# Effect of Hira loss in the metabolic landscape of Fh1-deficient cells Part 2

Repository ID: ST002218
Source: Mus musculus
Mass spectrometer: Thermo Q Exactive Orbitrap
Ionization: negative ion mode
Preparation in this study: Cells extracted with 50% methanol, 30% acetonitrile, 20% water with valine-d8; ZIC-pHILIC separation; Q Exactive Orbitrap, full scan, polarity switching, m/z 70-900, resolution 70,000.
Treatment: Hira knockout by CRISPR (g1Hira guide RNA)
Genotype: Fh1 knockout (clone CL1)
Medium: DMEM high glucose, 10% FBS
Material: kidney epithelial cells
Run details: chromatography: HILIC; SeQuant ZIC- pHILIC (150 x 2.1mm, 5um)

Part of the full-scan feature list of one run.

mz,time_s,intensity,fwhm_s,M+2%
791.739,1073,2.4e6,13,-
802.744,1073,2.2e6,14,-
758.753,1073,1.9e6,13,-
526.827,1073,1.9e6,13,-
601.806,1073,1.6e6,13,-
449.861,1073,1.6e6,11,-
877.709,1073,1.5e6,13,-
402.884,1073,1.5e6,15,-
246.943,1073,1.5e6,16,-
613.299,1073,1.4e6,11,-
237.932,1073,1.3e6,13,-
696.780,1073,1.3e6,10,-
228.932,1074,1.7e8,18,1
400.868,1074,1.3e8,15,2
334.897,1074,1.1e8,18,2
347.886,1074,4.0e7,15,-
367.882,1074,3.3e7,15,-
506.832,1074,3.0e7,15,3
546.825,1074,1.7e7,15,5
312.915,1074,1.5e7,18,3
718.762,1074,1.1e7,13,3
559.815,1074,8.6e6,13,-
685.774,1074,4.8e6,11,-
270.943,1074,4.8e6,16,-
343.897,1074,3.8e6,14,-
738.757,1074,3.8e6,14,-
310.935,1074,3.7e6,15,-
376.907,1074,3.6e6,15,-
401.370,1074,3.3e6,14,-
771.744,1074,3.2e6,13,-
590.815,1074,2.4e6,15,-
296.919,1074,2.3e6,15,-
482.871,1074,2.3e6,13,-
164.964,1074,1.5e6,20,-
897.705,1074,1.3e6,11,-
100.986,1075,6.9e7,13,1
632.792,1075,5.1e6,11,-
204.971,1075,4.0e6,19,-
96.988,1075,3.4e6,10,-
163.963,1077,1.8e6,19,-
